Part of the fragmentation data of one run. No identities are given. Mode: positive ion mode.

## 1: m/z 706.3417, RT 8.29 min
[704.427,4],
[704.317,100],
[704.247,5],
[703.290,4],
[703.231,5],
[691.301,6],
[690.299,12],
[689.307,8],
[688.307,19],
[687.295,5],
[686.301,15],
[512.142,4],
[511.143,5],
[510.145,4],
[498.151,4],
[462.336,4],
[448.098,6],
[446.095,9],
[418.096,4],
[418.062,5],
[416.066,8],
[380.186,4],
[347.256,4],
[343.038,5],
[312.223,4],
[284.095,6],
[226.952,6],
[204.174,5],
[204.034,4],
[188.148,4],
[161.130,4],
[147.120,6],
[141.074,4],
[139.030,6],
[133.099,4],
[108.081,6]

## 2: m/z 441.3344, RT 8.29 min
[439.353,60],
[439.323,70],
[439.061,100],
[426.384,63],
[423.323,73],
[406.115,41],
[405.053,60],
[404.110,60],
[403.059,56],
[401.077,87],
[397.279,83],
[390.383,68],
[382.332,73],
[381.282,57],
[377.062,71],
[367.180,57],
[361.724,75],
[353.193,71],
[349.173,56],
[320.264,56],
[312.202,63],
[303.230,60],
[273.051,76],
[262.099,75],
[221.141,60],
[189.169,63],
[155.061,76],
[138.961,60],
[123.083,89],
[121.995,57]

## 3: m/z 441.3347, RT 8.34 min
[429.793,64],
[429.249,90],
[423.364,55],
[423.102,57],
[407.725,70],
[405.109,72],
[404.108,61],
[404.056,65],
[402.014,68],
[391.206,61],
[363.209,54],
[354.728,70],
[353.691,72],
[346.137,57],
[329.187,67],
[319.192,100],
[311.130,61],
[301.185,64],
[288.909,55],
[284.975,62],
[279.162,86],
[261.114,54],
[259.121,68],
[251.861,65],
[249.049,75],
[226.932,54],
[209.127,54],
[189.049,65],
[177.078,80],
[141.962,64],
[137.102,55],
[119.084,58],
[111.112,80],
[108.041,65],
[103.077,58],
[94.068,81]

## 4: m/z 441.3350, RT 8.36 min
[439.373,72],
[438.295,57],
[407.713,69],
[406.100,100],
[404.114,57],
[398.216,71],
[394.270,66],
[386.891,72],
[383.329,63],
[365.266,85],
[355.291,57],
[351.080,88],
[344.159,72],
[331.890,58],
[330.152,60],
[301.036,57],
[280.094,89],
[277.101,60],
[255.195,65],
[254.163,85],
[235.149,66],
[231.101,62],
[229.163,57],
[226.951,71],
[208.110,62],
[197.051,74],
[185.156,60],
[183.179,68],
[174.001,65],
[156.983,77],
[151.148,62],
[133.071,88],
[109.064,60],
[106.077,86],
[103.040,75],
[91.055,63]

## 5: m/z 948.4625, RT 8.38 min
[946.590,52],
[946.530,84],
[946.402,100],
[946.210,88],
[945.581,62],
[945.454,68],
[945.227,100],
[944.771,38],
[944.573,87],
[944.414,47],
[944.206,73],
[943.615,38],
[930.407,68],
[928.386,41],
[887.449,41],
[836.306,49],
[827.366,44],
[660.477,40],
[653.234,39],
[574.199,40],
[553.261,44],
[537.178,42],
[527.279,49],
[526.219,38],
[520.324,42],
[513.152,42],
[451.213,40],
[444.089,40],
[434.182,44],
[352.162,44],
[279.076,39],
[226.949,38],
[208.044,38],
[201.047,41],
[171.057,38],
[105.067,38]

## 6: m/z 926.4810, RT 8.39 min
[924.593,99],
[924.428,87],
[924.302,39],
[924.180,32],
[923.605,55],
[923.498,44],
[923.405,34],
[923.181,71],
[923.002,74],
[922.587,85],
[922.483,58],
[922.008,100],
[910.463,30],
[909.444,37],
[908.421,54],
[894.427,36],
[891.427,34],
[877.407,30],
[876.411,28],
[817.344,28],
[814.313,34],
[708.320,30],
[698.276,27],
[691.433,29],
[645.332,28],
[571.180,29],
[553.251,30],
[520.322,27],
[449.333,30],
[432.097,31],
[420.903,29],
[366.124,27],
[361.122,29],
[316.121,34],
[125.106,26]

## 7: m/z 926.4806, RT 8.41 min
[924.584,44],
[924.422,100],
[924.257,35],
[924.212,33],
[923.588,77],
[923.187,43],
[923.006,49],
[922.570,70],
[922.523,26],
[922.506,20],
[922.019,87],
[909.433,22],
[908.428,57],
[906.587,24],
[889.400,20],
[887.153,21],
[876.417,27],
[815.332,28],
[814.328,22],
[782.290,27],
[708.327,20],
[707.327,22],
[691.311,23],
[689.314,22],
[686.221,21],
[630.209,20],
[527.162,22],
[508.225,22],
[409.079,30],
[377.167,46],
[293.205,31],
[197.021,21],
[184.996,26],
[181.081,20],
[172.023,29],
[141.127,28]

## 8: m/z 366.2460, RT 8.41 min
[349.306,21],
[349.128,29],
[344.838,22],
[344.680,32],
[336.135,24],
[332.250,100],
[332.086,38],
[331.176,26],
[330.251,77],
[329.212,22],
[326.161,36],
[325.392,27],
[319.194,22],
[299.074,23],
[283.699,22],
[264.104,24],
[261.101,22],
[237.081,27],
[233.881,39],
[223.126,23],
[209.104,23],
[205.807,24],
[199.110,21],
[194.143,25],
[178.126,60],
[177.126,26],
[159.112,38],
[156.171,22],
[154.044,21],
[149.129,27],
[139.026,23],
[137.133,26],
[127.141,26],
[118.065,34],
[117.068,43],
[104.053,21]

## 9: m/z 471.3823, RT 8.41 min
[446.120,23],
[444.105,20],
[440.060,37],
[438.066,94],
[436.690,20],
[434.232,21],
[434.082,21],
[431.697,22],
[424.196,23],
[411.317,23],
[408.094,26],
[404.085,31],
[403.098,24],
[402.908,20],
[402.094,100],
[392.687,22],
[360.079,28],
[358.106,22],
[357.092,28],
[356.075,25],
[343.049,21],
[326.089,20],
[313.114,44],
[298.081,28],
[282.002,22],
[271.077,21],
[267.065,24],
[245.059,35],
[230.122,20],
[177.022,31],
[176.007,20],
[175.029,20],
[173.156,21],
[141.041,27],
[140.038,22],
[108.081,20]

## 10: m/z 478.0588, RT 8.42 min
[476.040,11],
[475.337,13],
[462.323,7],
[462.108,9],
[458.083,7],
[450.125,8],
[444.059,16],
[443.060,14],
[442.059,31],
[441.059,17],
[440.063,48],
[438.065,19],
[413.718,7],
[408.085,16],
[407.082,17],
[406.085,35],
[405.091,23],
[404.090,100],
[403.100,17],
[402.091,47],
[398.273,7],
[375.255,9],
[364.082,7],
[340.088,8],
[336.880,7],
[313.092,9],
[260.060,7],
[251.086,13],
[226.046,7],
[225.006,7],
[196.052,8],
[167.116,7],
[151.077,9],
[148.975,8],
[141.048,7],
[107.088,9]

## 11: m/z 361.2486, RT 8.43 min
[359.279,25],
[350.159,23],
[340.774,20],
[323.273,20],
[318.919,23],
[314.195,20],
[304.161,34],
[293.204,21],
[290.247,25],
[283.924,25],
[275.158,100],
[263.167,32],
[261.143,26],
[255.128,20],
[248.145,26],
[247.227,19],
[236.138,20],
[233.163,32],
[227.076,21],
[226.952,36],
[212.117,26],
[209.150,24],
[208.143,21],
[200.063,21],
[195.126,19],
[193.151,24],
[193.085,22],
[191.068,29],
[181.113,24],
[179.105,20],
[177.089,24],
[171.052,20],
[165.161,21],
[141.064,20],
[131.087,39],
[122.100,19]

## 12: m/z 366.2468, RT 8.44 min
[364.282,4],
[364.249,5],
[349.232,4],
[347.251,6],
[333.254,5],
[333.034,4],
[332.252,17],
[331.258,22],
[330.254,100],
[329.165,3],
[329.116,3],
[326.214,3],
[325.033,4],
[324.291,3],
[323.287,6],
[306.924,3],
[297.133,3],
[287.061,3],
[282.156,3],
[269.065,5],
[256.108,4],
[247.299,3],
[235.125,6],
[233.099,4],
[198.183,3],
[194.127,3],
[179.025,5],
[177.124,10],
[168.090,3],
[157.062,3],
[156.173,5],
[155.083,3],
[142.019,5],
[123.118,6],
[111.115,3],
[106.925,3]

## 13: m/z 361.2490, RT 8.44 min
[359.246,35],
[359.131,24],
[340.190,24],
[323.293,41],
[323.256,21],
[322.287,31],
[313.219,22],
[304.166,21],
[276.162,33],
[275.158,100],
[275.119,21],
[263.231,22],
[262.150,23],
[261.145,56],
[255.014,21],
[236.138,26],
[233.144,26],
[223.123,24],
[219.139,21],
[209.147,22],
[209.113,30],
[208.142,23],
[197.124,22],
[193.082,21],
[190.101,27],
[184.907,23],
[183.176,22],
[180.107,21],
[176.985,21],
[167.059,25],
[165.099,29],
[155.088,22],
[148.995,21],
[143.064,21],
[112.962,24],
[108.972,22]

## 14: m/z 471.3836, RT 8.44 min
[461.719,17],
[446.098,22],
[444.100,21],
[440.071,20],
[439.235,17],
[438.066,35],
[425.233,16],
[402.091,100],
[392.199,16],
[375.039,17],
[360.086,16],
[359.095,42],
[358.095,34],
[350.188,16],
[349.064,17],
[346.163,18],
[318.077,17],
[313.105,37],
[311.176,16],
[299.095,19],
[294.053,16],
[289.095,19],
[271.080,16],
[270.102,16],
[249.091,16],
[247.053,34],
[245.062,52],
[220.061,16],
[171.054,16],
[149.099,16],
[141.045,32],
[140.031,16],
[131.085,18],
[125.016,18],
[107.084,19],
[106.064,26]

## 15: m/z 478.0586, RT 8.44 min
[476.299,10],
[476.036,17],
[467.717,9],
[444.985,9],
[444.058,13],
[442.057,63],
[441.067,20],
[440.060,68],
[422.713,12],
[418.879,9],
[416.211,11],
[408.086,14],
[407.092,10],
[406.086,73],
[405.095,36],
[404.088,100],
[403.091,16],
[402.097,21],
[389.828,10],
[347.159,9],
[345.104,11],
[337.263,8],
[327.125,9],
[315.092,11],
[313.085,9],
[286.077,10],
[247.065,8],
[244.988,8],
[233.117,9],
[211.141,9],
[199.149,8],
[169.069,8],
[167.049,8],
[155.063,9],
[121.100,8],
[114.033,8]

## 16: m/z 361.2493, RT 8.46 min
[342.179,57],
[341.167,41],
[340.800,44],
[323.295,83],
[319.182,37],
[317.222,47],
[305.239,57],
[303.191,42],
[296.858,37],
[291.102,38],
[275.162,49],
[261.146,41],
[249.143,100],
[249.108,43],
[249.080,40],
[248.173,38],
[247.145,53],
[237.081,42],
[234.145,40],
[229.078,42],
[226.950,39],
[214.165,47],
[208.161,47],
[208.137,61],
[206.121,38],
[194.131,39],
[193.111,69],
[165.163,47],
[165.085,42],
[163.070,52],
[161.091,54],
[157.105,44],
[151.072,53],
[134.027,36],
[110.034,44],
[106.036,56]

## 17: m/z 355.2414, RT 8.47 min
[353.286,47],
[353.233,70],
[345.260,60],
[343.782,56],
[336.299,58],
[335.292,100],
[332.213,45],
[331.312,83],
[331.292,42],
[330.069,45],
[325.219,48],
[322.272,45],
[312.230,48],
[309.195,48],
[307.189,55],
[301.281,52],
[290.131,51],
[288.924,69],
[285.149,45],
[260.111,65],
[237.906,64],
[231.131,47],
[229.084,55],
[226.944,55],
[202.019,66],
[194.120,49],
[193.122,40],
[190.041,62],
[173.138,74],
[169.100,64],
[159.006,49],
[125.093,53],
[117.064,64],
[108.087,68]

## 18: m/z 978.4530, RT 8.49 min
[976.461,92],
[976.130,89],
[975.203,96],
[975.154,73],
[962.470,63],
[934.379,66],
[878.320,78],
[794.983,66],
[719.225,62],
[708.330,70],
[647.346,86],
[637.309,72],
[558.093,66],
[555.252,62],
[539.149,94],
[537.252,62],
[524.252,100],
[477.304,63],
[433.100,65],
[366.162,66],
[361.223,73],
[359.143,62],
[341.212,65],
[335.205,80],
[307.082,70],
[269.125,65],
[231.080,82],
[225.203,63],
[223.099,73],
[203.183,62],
[191.140,62],
[178.083,68],
[173.985,65],
[167.105,72],
[162.101,73],
[121.064,65]

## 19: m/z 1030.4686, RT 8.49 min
[1027.660,3],
[1027.518,4],
[967.434,4],
[966.440,6],
[965.439,11],
[964.446,33],
[963.606,3],
[963.443,45],
[962.439,100],
[941.403,4],
[940.387,10],
[862.378,4],
[862.342,4],
[807.416,3],
[794.298,3],
[738.828,4],
[691.298,4],
[690.291,4],
[676.325,3],
[654.160,3],
[650.348,4],
[640.276,3],
[632.234,3],
[611.307,4],
[611.161,3],
[602.120,5],
[555.323,3],
[555.257,3],
[548.086,3],
[530.193,3],
[490.085,4],
[410.107,4],
[405.129,3],
[303.101,3],
[195.089,3],
[116.067,3]

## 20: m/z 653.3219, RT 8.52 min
[651.316,32],
[639.303,32],
[638.357,25],
[637.299,90],
[636.302,25],
[635.286,78],
[603.261,22],
[588.905,26],
[582.246,38],
[581.241,100],
[577.274,31],
[576.268,51],
[575.264,85],
[569.264,26],
[568.270,46],
[551.258,42],
[547.279,25],
[531.734,22],
[529.224,29],
[521.218,28],
[502.241,23],
[475.220,52],
[462.199,23],
[453.180,28],
[424.221,31],
[339.287,64],
[337.024,26],
[319.101,22],
[279.085,23],
[259.207,24],
[240.051,23],
[228.937,22],
[178.094,26],
[171.096,22],
[141.064,23],
[131.090,23]

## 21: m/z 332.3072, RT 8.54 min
[313.247,20],
[303.136,29],
[301.230,22],
[298.700,33],
[298.108,28],
[291.679,24],
[271.117,22],
[240.150,27],
[235.170,25],
[225.083,24],
[212.209,22],
[191.170,22],
[187.950,26],
[157.095,22],
[144.085,28],
[123.081,24],
[122.094,25],
[106.073,24],
[105.144,25],
[105.070,100],
[103.051,28]

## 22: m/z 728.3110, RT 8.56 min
[726.422,19],
[726.282,100],
[725.401,14],
[659.283,27],
[649.308,11],
[632.181,22],
[631.189,18],
[630.195,17],
[628.201,45],
[627.205,29],
[626.197,36],
[621.754,11],
[613.356,11],
[556.609,12],
[524.303,12],
[521.218,12],
[516.259,12],
[452.194,13],
[432.107,12],
[419.104,12],
[401.141,12],
[400.157,12],
[367.220,12],
[360.087,13],
[339.284,16],
[333.168,12],
[281.078,12],
[275.173,13],
[269.102,12],
[243.244,11],
[228.179,12],
[226.143,45],
[208.133,39],
[166.117,13],
[153.043,13],
[141.037,11]

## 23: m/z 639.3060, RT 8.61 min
[637.437,17],
[637.303,40],
[637.244,19],
[636.332,14],
[629.226,14],
[622.276,30],
[621.266,100],
[590.250,15],
[589.243,18],
[581.239,14],
[562.253,45],
[561.251,53],
[547.229,16],
[516.214,14],
[476.370,14],
[475.207,23],
[457.287,14],
[421.753,13],
[409.113,14],
[295.234,14],
[294.955,16],
[287.241,14],
[247.174,13],
[239.178,21],
[238.177,35],
[233.151,20],
[215.095,14],
[211.138,20],
[180.138,56],
[175.011,15],
[161.135,16],
[146.118,19],
[139.032,22],
[135.117,18],
[63.883,15]

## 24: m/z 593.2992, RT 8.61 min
[591.453,39],
[591.271,37],
[589.195,35],
[583.234,37],
[575.283,39],
[565.259,46],
[563.300,64],
[562.296,53],
[561.287,60],
[551.433,34],
[549.253,58],
[546.269,67],
[545.249,46],
[534.251,100],
[533.259,86],
[519.234,40],
[505.219,34],
[503.199,36],
[461.230,64],
[460.225,47],
[447.218,50],
[446.217,34],
[399.325,61],
[339.248,39],
[281.211,34],
[268.119,38],
[253.057,33],
[243.033,36],
[225.090,44],
[212.091,34],
[180.097,38],
[173.044,33],
[171.117,41],
[167.088,35],
[164.150,39],
[131.090,36]

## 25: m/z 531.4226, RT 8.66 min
[529.378,100],
[529.327,57],
[521.227,51],
[513.351,70],
[512.357,75],
[511.427,54],
[510.172,55],
[500.700,49],
[496.349,52],
[465.306,52],
[454.691,55],
[436.670,52],
[433.656,58],
[418.119,49],
[417.301,50],
[406.248,75],
[403.267,48],
[402.182,59],
[341.142,50],
[333.103,50],
[329.090,48],
[317.205,60],
[314.259,48],
[295.041,55],
[292.190,64],
[291.179,60],
[289.255,50],
[282.129,55],
[230.127,58],
[229.076,57],
[220.119,50],
[208.058,64],
[205.077,52],
[171.011,52],
[158.104,83],
[113.061,49]

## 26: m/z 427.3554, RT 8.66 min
[425.286,100],
[424.771,46],
[412.097,35],
[409.338,37],
[400.269,47],
[393.090,41],
[389.119,40],
[385.316,59],
[385.191,35],
[382.130,41],
[381.123,42],
[361.179,63],
[357.148,32],
[353.209,51],
[352.285,34],
[351.181,47],
[349.247,35],
[337.198,47],
[336.154,36],
[307.197,38],
[300.122,61],
[264.201,48],
[243.247,38],
[239.179,35],
[227.113,35],
[226.948,72],
[220.933,30],
[218.071,38],
[201.028,43],
[196.089,49],
[193.099,40],
[163.149,40],
[156.930,35],
[146.111,35]

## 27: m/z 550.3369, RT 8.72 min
[548.168,24],
[547.648,32],
[547.438,25],
[547.145,24],
[542.189,26],
[541.772,25],
[537.353,25],
[503.337,24],
[470.170,25],
[469.337,25],
[465.327,25],
[460.805,26],
[460.104,25],
[421.241,28],
[414.862,40],
[414.115,25],
[404.344,34],
[401.699,28],
[375.309,23],
[363.122,28],
[333.197,24],
[331.220,49],
[326.057,26],
[315.128,23],
[305.114,25],
[296.199,27],
[295.189,100],
[270.069,29],
[265.218,23],
[257.245,22],
[235.133,23],
[229.051,26],
[182.052,26],
[150.015,24],
[141.046,30],
[135.085,30]

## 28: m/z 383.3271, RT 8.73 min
[381.294,50],
[381.239,32],
[373.303,40],
[358.879,32],
[343.236,59],
[331.216,81],
[331.185,34],
[324.337,37],
[315.216,30],
[314.199,29],
[313.204,47],
[308.709,32],
[303.198,29],
[301.202,35],
[296.198,32],
[295.195,100],
[287.277,32],
[280.317,38],
[273.146,42],
[244.210,30],
[243.213,39],
[215.177,35],
[201.157,31],
[201.084,30],
[179.083,29],
[173.049,31],
[171.055,29],
[170.992,33],
[163.144,29],
[161.129,28],
[157.060,31],
[153.097,45],
[145.102,43],
[134.020,35],
[133.098,29],
[121.099,34]

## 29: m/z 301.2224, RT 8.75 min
[299.315,37],
[299.124,4],
[298.308,13],
[295.191,5],
[281.251,5],
[276.268,16],
[275.255,14],
[273.126,6],
[269.085,5],
[260.179,7],
[259.252,6],
[258.250,100],
[257.247,24],
[245.188,6],
[241.239,9],
[240.238,21],
[239.236,7],
[229.114,5],
[219.074,8],
[205.194,6],
[183.138,5],
[181.086,5],
[177.192,5],
[159.142,8],
[139.112,5],
[137.135,5],
[135.112,6],
[131.106,5],
[123.115,6],
[122.098,6],
[117.092,6],
[110.105,6],
[79.968,6]

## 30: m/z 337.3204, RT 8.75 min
[335.211,28],
[331.214,43],
[314.213,30],
[313.244,17],
[313.205,100],
[303.240,18],
[297.310,61],
[297.232,17],
[296.194,23],
[295.287,19],
[295.193,88],
[294.733,24],
[294.231,19],
[293.279,18],
[285.724,19],
[285.223,42],
[278.145,17],
[276.723,18],
[276.218,38],
[275.253,21],
[269.079,18],
[257.247,28],
[249.136,20],
[247.239,17],
[227.235,18],
[209.196,17],
[206.107,19],
[185.186,19],
[183.109,19],
[167.177,17],
[165.089,19],
[145.904,16],
[125.136,21],
[111.119,16],
[99.115,17],
[97.098,41]

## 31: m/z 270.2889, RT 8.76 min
[268.267,87],
[254.878,100],
[253.224,80],
[251.206,94],
[240.088,72],
[233.230,83],
[228.232,65],
[158.152,67],
[155.105,74]

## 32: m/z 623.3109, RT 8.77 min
[621.466,24],
[621.396,41],
[621.345,22],
[607.279,23],
[606.281,37],
[605.275,75],
[560.243,43],
[559.232,95],
[552.263,40],
[551.261,79],
[550.251,39],
[549.250,39],
[541.222,24],
[533.257,31],
[532.240,56],
[531.237,100],
[521.253,25],
[515.251,39],
[505.254,22],
[503.246,56],
[500.223,21],
[486.230,23],
[486.200,21],
[485.236,62],
[478.240,27],
[477.221,55],
[476.220,49],
[473.227,20],
[459.215,21],
[343.179,20],
[340.196,25],
[339.187,56],
[333.208,31],
[331.178,29],
[297.100,55],
[199.155,21]

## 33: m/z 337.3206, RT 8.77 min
[335.220,20],
[335.168,24],
[332.213,14],
[331.221,28],
[313.204,50],
[306.235,15],
[303.750,15],
[299.181,12],
[298.308,13],
[296.199,14],
[295.194,100],
[294.955,13],
[294.730,17],
[294.303,14],
[294.227,27],
[286.236,16],
[285.724,17],
[285.221,54],
[277.233,18],
[276.722,17],
[276.333,15],
[276.220,32],
[275.282,12],
[271.091,17],
[260.243,14],
[257.247,42],
[187.103,19],
[181.196,14],
[169.118,15],
[167.190,13],
[153.114,12],
[151.890,16],
[127.146,13],
[125.130,15],
[93.085,12],
[62.032,13]

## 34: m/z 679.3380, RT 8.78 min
[677.350,24],
[677.301,22],
[676.453,23],
[676.313,58],
[663.281,20],
[634.311,22],
[633.301,51],
[615.410,21],
[603.294,21],
[602.282,39],
[601.278,70],
[588.288,21],
[576.305,32],
[575.298,100],
[559.265,21],
[473.282,24],
[473.225,33],
[437.290,25],
[419.149,20],
[413.346,34],
[404.856,24],
[397.137,22],
[372.147,21],
[367.306,23],
[333.153,29],
[315.195,30],
[295.191,23],
[258.957,23],
[257.248,26],
[251.145,21],
[233.084,21],
[211.135,21],
[207.063,20],
[197.091,20],
[195.098,33],
[157.067,26]

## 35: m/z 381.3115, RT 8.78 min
[379.281,100],
[361.264,3],
[360.252,3],
[342.236,3],
[342.201,3],
[341.318,3],
[341.204,3],
[331.216,5],
[314.202,4],
[313.206,15],
[308.381,3],
[303.157,3],
[301.202,6],
[298.830,3],
[297.191,3],
[296.195,5],
[295.193,17],
[286.256,4],
[261.256,4],
[257.225,5],
[249.143,4],
[243.256,4],
[243.217,4],
[224.218,3],
[223.114,3],
[209.101,3],
[208.213,3],
[206.193,3],
[200.108,3],
[198.190,3],
[176.150,3],
[158.054,3],
[147.113,3],
[135.115,3],
[133.101,4],
[95.079,3]

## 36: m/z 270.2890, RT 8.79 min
[268.123,100],
[237.149,98],
[220.036,100],
[201.177,74],
[163.141,83],
[137.016,81]

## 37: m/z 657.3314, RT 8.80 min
[655.455,30],
[655.356,11],
[655.297,14],
[654.400,11],
[654.335,14],
[625.327,11],
[624.333,30],
[623.322,64],
[622.330,46],
[621.819,10],
[621.330,100],
[609.252,10],
[595.385,11],
[586.333,13],
[575.726,10],
[413.345,19],
[405.333,11],
[404.835,12],
[404.176,11],
[401.275,15],
[393.737,13],
[381.297,11],
[380.294,11],
[379.277,12],
[362.102,10],
[349.200,10],
[320.222,11],
[301.209,43],
[295.195,21],
[284.065,10],
[276.222,10],
[276.129,13],
[273.143,10],
[235.094,14],
[211.066,9],
[206.053,10]

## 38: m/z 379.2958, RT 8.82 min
[377.320,33],
[377.139,15],
[376.325,14],
[349.333,15],
[344.267,19],
[344.078,13],
[342.238,46],
[339.255,14],
[336.296,14],
[336.157,14],
[335.294,13],
[332.820,13],
[326.679,13],
[324.714,14],
[320.151,27],
[314.208,20],
[313.206,53],
[312.301,15],
[302.217,27],
[301.211,100],
[301.140,13],
[299.151,14],
[298.184,12],
[296.196,21],
[295.193,80],
[287.140,12],
[265.131,13],
[264.085,13],
[255.170,13],
[253.165,14],
[223.141,13],
[213.127,13],
[195.126,15],
[185.888,14],
[185.124,14],
[151.094,17]

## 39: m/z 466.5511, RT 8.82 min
[464.341,34],
[464.278,35],
[463.788,100],
[463.762,46],
[463.381,34],
[463.287,39],
[445.356,37],
[436.808,37],
[436.108,34],
[435.104,33],
[430.083,44],
[424.338,44],
[423.258,39],
[414.440,40],
[404.849,33],
[389.342,32],
[388.271,33],
[387.236,38],
[373.123,34],
[367.676,38],
[351.087,32],
[341.138,33],
[336.114,43],
[327.215,33],
[301.213,33],
[297.086,43],
[270.030,42],
[269.070,34],
[265.215,48],
[263.270,34],
[253.063,39],
[216.192,45],
[177.004,33],
[151.111,32],
[144.021,43],
[132.990,43]

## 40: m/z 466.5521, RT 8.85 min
[463.265,56],
[447.728,50],
[447.353,45],
[446.381,80],
[438.253,52],
[432.348,70],
[432.087,44],
[430.083,99],
[422.240,44],
[419.266,100],
[404.209,57],
[400.333,44],
[389.284,45],
[383.268,52],
[351.252,54],
[336.296,60],
[331.267,56],
[327.273,57],
[321.670,69],
[294.235,81],
[291.187,50],
[281.251,55],
[268.988,52],
[254.249,49],
[215.148,55],
[211.060,72],
[209.102,60],
[172.992,72],
[171.058,44],
[169.012,52],
[139.032,54],
[136.075,51],
[135.006,54],
[106.063,55]

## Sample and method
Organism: Cyanobacteria
MS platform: maXis
Study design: A library of chromatographic fractions from cyanobacteria collections was profiled by LC-MS/MS for molecular networking and natural product discovery. Runs are plate-well fractions plus DMSO and solvent blanks; no treatment comparison is designed.
Preparation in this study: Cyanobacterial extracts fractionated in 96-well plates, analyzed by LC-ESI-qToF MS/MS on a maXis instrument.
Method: LC-ESI-qToF MS/MS, maXis
Project: Cyanobacteria
